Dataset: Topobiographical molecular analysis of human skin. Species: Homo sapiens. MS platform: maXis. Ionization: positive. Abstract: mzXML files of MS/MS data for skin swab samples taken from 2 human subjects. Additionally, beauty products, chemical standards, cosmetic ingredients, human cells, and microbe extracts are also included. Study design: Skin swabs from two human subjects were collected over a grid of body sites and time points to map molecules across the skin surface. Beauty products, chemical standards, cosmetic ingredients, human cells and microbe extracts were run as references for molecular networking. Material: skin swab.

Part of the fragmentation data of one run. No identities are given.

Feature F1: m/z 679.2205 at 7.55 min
    "365.1333","999"
    "337.1018","604"
    "366.1386","399"
    "338.1033","161"
    "367.1383","48"
    "339.0999","46"
    "417.3035","32"
    "677.4141","32"
    "663.4504","30"
    "667.4885","29"
    "188.1040","28"
    "646.4431","28"
    "121.1046","27"
    "229.1447","27"
    "313.0529","27"
    "133.0859","26"
    "154.0940","26"
    "239.0456","26"

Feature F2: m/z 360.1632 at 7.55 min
    "163.0738","999"
    "105.0330","373"
    "164.0768","148"
    "165.0812","52"
    "323.1693","41"
    "169.1542","36"
    "86.0102","31"
    "106.0350","30"
    "264.2660","30"
    "263.0844","27"
    "310.6864","27"
    "340.2775","27"
    "230.2053","26"
    "321.1139","26"
    "149.0601","25"

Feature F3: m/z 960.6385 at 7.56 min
    "309.2764","999"
    "310.2787","257"
    "943.6425","109"
    "751.9365","96"
    "190.1163","87"
    "95.0837","80"
    "123.1132","77"
    "125.1349","77"
    "367.1423","74"
    "617.2445","74"
    "133.0813","71"
    "199.1721","71"
    "312.2233","71"
    "201.1264","67"
    "311.2882","67"
    "339.0830","67"
    "155.1323","64"
    "211.1656","64"

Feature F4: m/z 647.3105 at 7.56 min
    "337.1037","999"
    "527.3878","247"
    "528.3936","125"
    "265.0980","90"
    "645.4325","88"
    "567.3880","80"
    "205.0225","74"
    "287.1398","69"
    "140.0462","66"
    "189.1745","66"
    "630.4484","66"
    "181.1268","64"
    "203.1026","64"
    "281.1630","64"
    "391.2866","64"
    "179.0085","61"
    "291.2293","61"
    "142.9325","58"

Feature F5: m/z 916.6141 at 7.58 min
    "309.2757","999"
    "677.9748","560"
    "789.9880","413"
    "565.9620","309"
    "310.2775","248"
    "321.9286","243"
    "341.9298","202"
    "319.9347","185"
    "311.2834","176"
    "433.9480","150"
    "451.9536","142"
    "545.9552","139"
    "657.9796","136"
    "229.9230","133"
    "250.9055","124"
    "454.9316","121"
    "247.9306","116"
    "238.9515","110"

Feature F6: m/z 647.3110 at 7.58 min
    "337.1038","999"
    "527.3934","534"
    "287.1468","223"
    "195.0578","139"
    "135.0773","125"
    "177.1169","125"
    "277.1900","121"
    "157.0973","116"
    "281.0933","116"
    "286.0883","116"
    "634.9193","116"
    "107.0455","112"
    "351.3019","112"
    "379.1513","112"
    "509.8517","112"
    "616.7854","112"
    "227.1243","107"
    "255.1352","107"

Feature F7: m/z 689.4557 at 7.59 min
    "589.4296","999"
    "686.5381","951"
    "687.5411","629"
    "366.1313","612"
    "590.4342","612"
    "591.4138","500"
    "454.3474","467"
    "670.3890","451"
    "201.1552","419"
    "499.3629","403"
    "97.1036","387"
    "376.2727","387"
    "669.4113","387"
    "318.2150","371"
    "433.2604","371"
    "507.3229","371"
    "543.6271","371"
    "581.3584","371"

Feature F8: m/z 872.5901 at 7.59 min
    "309.2757","999"
    "310.2819","198"
    "855.6024","198"
    "870.5170","80"
    "119.0849","78"
    "314.1408","78"
    "427.1695","72"
    "441.3618","70"
    "177.1116","67"
    "353.3132","67"
    "672.4546","67"
    "707.4515","67"
    "811.5532","67"
    "127.1401","64"
    "161.1323","64"
    "386.7925","64"
    "616.3803","64"
    "133.0997","62"

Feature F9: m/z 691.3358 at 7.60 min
    "571.4158","999"
    "572.4206","623"
    "221.1353","216"
    "680.9955","201"
    "391.2776","185"
    "337.1025","160"
    "243.1258","149"
    "379.1621","149"
    "689.4938","149"
    "447.2766","139"
    "149.0543","124"
    "528.4281","124"
    "187.1373","118"
    "237.1252","118"
    "313.2675","118"
    "327.1326","118"
    "344.3274","118"
    "361.2462","118"

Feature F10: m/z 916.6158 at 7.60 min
    "677.9761","999"
    "565.9595","978"
    "789.9922","936"
    "453.9490","531"
    "247.9315","510"
    "321.9280","475"
    "309.2759","440"
    "543.9614","440"
    "433.9377","405"
    "454.9464","300"
    "212.9113","265"
    "545.9526","265"
    "563.9670","259"
    "350.9702","245"
    "250.9108","238"
    "277.9219","230"
    "319.9323","224"
    "481.4054","224"

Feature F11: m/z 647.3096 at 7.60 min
    "337.1029","999"
    "527.3915","161"
    "645.3963","133"
    "365.1347","130"
    "338.1079","111"
    "525.3066","89"
    "645.2832","85"
    "177.1116","82"
    "439.1441","76"
    "133.0872","73"
    "188.0959","73"
    "221.0762","73"
    "639.4609","73"
    "130.0915","70"
    "142.9313","70"
    "306.1996","70"
    "529.3882","70"
    "626.8841","70"

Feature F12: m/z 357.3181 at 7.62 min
    "163.0735","999"
    "321.3146","394"
    "303.3032","346"
    "105.0326","331"
    "191.1737","197"
    "153.1269","189"
    "181.1574","159"
    "149.1317","155"
    "129.0897","145"
    "163.1474","145"
    "304.3066","134"
    "109.0988","132"
    "219.2103","130"
    "125.0936","128"
    "223.2054","121"
    "355.2807","121"
    "205.1947","115"
    "234.2280","105"

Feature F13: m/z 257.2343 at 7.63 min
    "103.0721","999"
    "145.1192","646"
    "131.1068","615"
    "117.0876","484"
    "125.0955","474"
    "97.0971","403"
    "153.1258","403"
    "163.1462","403"
    "173.1521","403"
    "187.1688","393"
    "159.1318","373"
    "167.1408","363"
    "101.0554","323"
    "149.1295","323"
    "135.1161","303"
    "161.0894","303"
    "155.1497","292"
    "190.1219","292"

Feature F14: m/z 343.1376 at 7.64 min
    "163.0738","999"
    "105.0321","499"
    "164.0773","171"
    "341.2576","82"
    "313.2058","74"
    "106.0361","54"
    "332.2208","50"
    "135.0450","46"
    "331.2829","46"
    "108.0538","44"
    "126.0976","44"
    "165.0806","44"
    "166.1655","42"
    "216.1583","42"
    "305.2993","42"
    "240.2275","40"
    "303.1805","40"
    "112.1171","38"

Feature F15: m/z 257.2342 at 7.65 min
    "187.1673","999"
    "103.0750","930"
    "117.0891","861"
    "121.0991","534"
    "125.0956","516"
    "139.1064","500"
    "145.1212","482"
    "95.0856","396"
    "159.1355","387"
    "135.1109","379"
    "129.0889","370"
    "149.1297","336"
    "111.0838","327"
    "109.0992","319"
    "131.1044","310"
    "167.1417","310"
    "104.0756","293"
    "140.1133","293"

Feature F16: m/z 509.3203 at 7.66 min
    "506.3401","999"
    "507.3477","842"
    "283.1725","686"
    "284.1799","646"
    "107.0826","509"
    "314.7967","509"
    "145.0930","470"
    "303.2878","470"
    "460.8161","470"
    "465.3726","470"
    "185.0815","450"
    "231.2050","450"
    "347.2519","450"
    "211.1310","431"
    "283.2572","431"
    "296.8957","431"
    "360.6986","431"
    "457.8249","431"

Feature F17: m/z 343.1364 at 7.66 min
    "163.0734","999"
    "105.0322","508"
    "164.0748","142"
    "106.0371","91"
    "309.1885","55"
    "152.1481","53"
    "126.0150","48"
    "328.2106","48"
    "273.1796","46"
    "301.1346","46"
    "331.2152","41"

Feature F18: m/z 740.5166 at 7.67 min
    "309.3745","999"
    "310.3759","190"
    "723.7444","190"
    "337.2035","105"
    "724.7562","99"
    "135.1582","95"
    "441.5064","81"
    "353.3355","70"
    "369.3690","62"
    "109.1347","60"
    "726.7721","60"
    "300.3298","58"
    "658.5651","56"
    "736.6908","56"
    "725.7673","54"
    "426.3313","52"
    "453.4321","52"
    "173.2111","50"

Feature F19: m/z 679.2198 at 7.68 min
    "365.2484","999"
    "337.2100","691"
    "366.2524","208"
    "338.2122","164"
    "675.7109","75"
    "309.3702","54"
    "677.6358","46"
    "367.2597","45"
    "199.2026","44"
    "339.2187","44"
    "243.1809","43"
    "334.8828","32"
    "152.8519","31"
    "317.2225","30"
    "385.3015","30"
    "337.2997","29"
    "353.3579","29"
    "190.1930","26"

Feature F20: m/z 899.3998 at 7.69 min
    "177.1454","999"
    "377.3141","641"
    "577.4836","337"
    "578.4871","302"
    "105.0664","280"
    "378.3174","206"
    "178.1477","193"
    "777.6467","173"
    "255.2350","100"
    "579.4837","82"
    "123.0806","80"
    "505.3977","69"
    "111.0759","64"
    "179.1512","64"
    "705.5674","49"
    "706.5769","49"
    "113.0811","46"
    "129.0959","46"

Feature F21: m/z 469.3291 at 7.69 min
    "157.1330","999"
    "213.1770","949"
    "177.1489","508"
    "425.4890","508"
    "175.1480","491"
    "158.1372","475"
    "353.3018","426"
    "105.0638","409"
    "111.1105","409"
    "119.1237","409"
    "265.3141","409"
    "427.3459","409"
    "163.1991","393"
    "247.3111","393"
    "193.1800","376"
    "241.2755","376"
    "311.3320","376"
    "407.4572","360"

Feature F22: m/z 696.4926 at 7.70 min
    "309.3736","999"
    "679.7103","296"
    "680.7166","177"
    "310.3756","172"
    "377.3127","102"
    "105.1009","94"
    "694.6909","86"
    "222.2091","77"
    "136.1645","75"
    "311.3766","72"
    "355.3997","72"
    "469.8589","72"
    "477.4495","72"
    "109.1324","69"
    "170.1662","69"
    "137.1374","66"
    "177.1703","66"
    "254.1751","66"

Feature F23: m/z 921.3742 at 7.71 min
    "789.9899","999"
    "677.9759","744"
    "565.9630","489"
    "177.0902","333"
    "321.9263","312"
    "453.9464","275"
    "678.9667","251"
    "339.9390","248"
    "545.9613","237"
    "790.9895","214"
    "247.9278","211"
    "433.9401","195"
    "657.9667","188"
    "319.9317","177"
    "545.2321","172"
    "543.9593","168"
    "451.9530","166"
    "918.4702","166"

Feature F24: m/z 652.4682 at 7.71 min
    "337.1029","999"
    "309.2758","803"
    "338.1075","380"
    "635.4728","356"
    "636.4744","124"
    "339.1066","100"
    "310.2824","78"
    "311.2826","51"
    "273.1796","49"
    "415.2260","47"
    "649.4216","47"
    "367.2491","45"
    "180.1382","44"
    "206.9944","44"
    "266.1603","42"
    "327.3107","42"
    "372.2189","42"
    "397.2160","42"

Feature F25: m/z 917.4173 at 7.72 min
    "789.9850","999"
    "677.9789","647"
    "321.9301","436"
    "433.9436","414"
    "453.9427","369"
    "545.9572","349"
    "229.9189","270"
    "177.0901","248"
    "377.1869","205"
    "247.9309","177"
    "655.9754","163"
    "341.9393","158"
    "413.9397","155"
    "565.9633","138"
    "299.9294","135"
    "248.9065","132"
    "566.9523","132"
    "111.0461","127"

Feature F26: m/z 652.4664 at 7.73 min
    "337.1025","999"
    "338.1059","202"
    "309.2779","198"
    "635.4746","188"
    "310.2802","100"
    "227.1269","95"
    "415.2287","86"
    "338.1612","55"
    "177.1117","53"
    "171.1018","52"
    "163.0729","41"
    "266.1960","41"
    "291.1853","41"
    "649.3839","41"
    "131.0821","40"
    "291.2615","38"
    "311.2861","38"
    "353.3171","38"

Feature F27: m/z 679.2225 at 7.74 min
    "365.1329","999"
    "337.1029","593"
    "366.1347","220"
    "338.1048","206"
    "677.4213","54"
    "367.1388","49"
    "342.2169","44"
    "142.0746","36"
    "383.2933","35"
    "237.1590","32"
    "419.3166","32"
    "577.1238","32"
    "183.1230","31"
    "217.1445","31"
    "497.3106","31"
    "111.0754","29"
    "317.2213","29"
    "361.2615","29"

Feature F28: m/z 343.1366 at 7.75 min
    "163.0739","999"
    "105.0320","368"
    "164.0751","192"
    "106.0338","68"
    "107.0462","60"
    "327.2136","56"
    "91.0531","52"
    "154.1261","50"
    "153.0838","48"
    "321.2090","48"
    "339.2552","46"
    "128.9818","43"
    "247.2391","43"
    "301.1415","43"
    "322.2837","43"
    "341.2627","43"
    "186.9307","41"
    "191.0029","41"

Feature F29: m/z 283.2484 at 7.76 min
    "265.2512","999"
    "247.2409","897"
    "135.1141","655"
    "97.0631","432"
    "107.0848","377"
    "139.1132","377"
    "109.0986","337"
    "163.1452","337"
    "97.0992","326"
    "149.1319","322"
    "121.0982","296"
    "181.1561","296"
    "191.1792","282"
    "177.1611","267"
    "123.1161","241"
    "111.0790","227"
    "167.1397","220"
    "205.1902","220"

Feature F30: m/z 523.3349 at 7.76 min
    "521.2099","999"
    "521.3391","356"
    "309.2716","232"
    "211.0888","190"
    "310.2765","147"
    "485.3691","147"
    "520.3791","116"
    "486.3829","105"
    "507.4844","101"
    "246.1383","97"
    "125.0918","93"
    "334.2316","93"
    "211.1253","89"
    "267.1213","89"
    "311.1740","89"
    "107.0852","85"
    "133.1021","85"
    "136.0798","85"
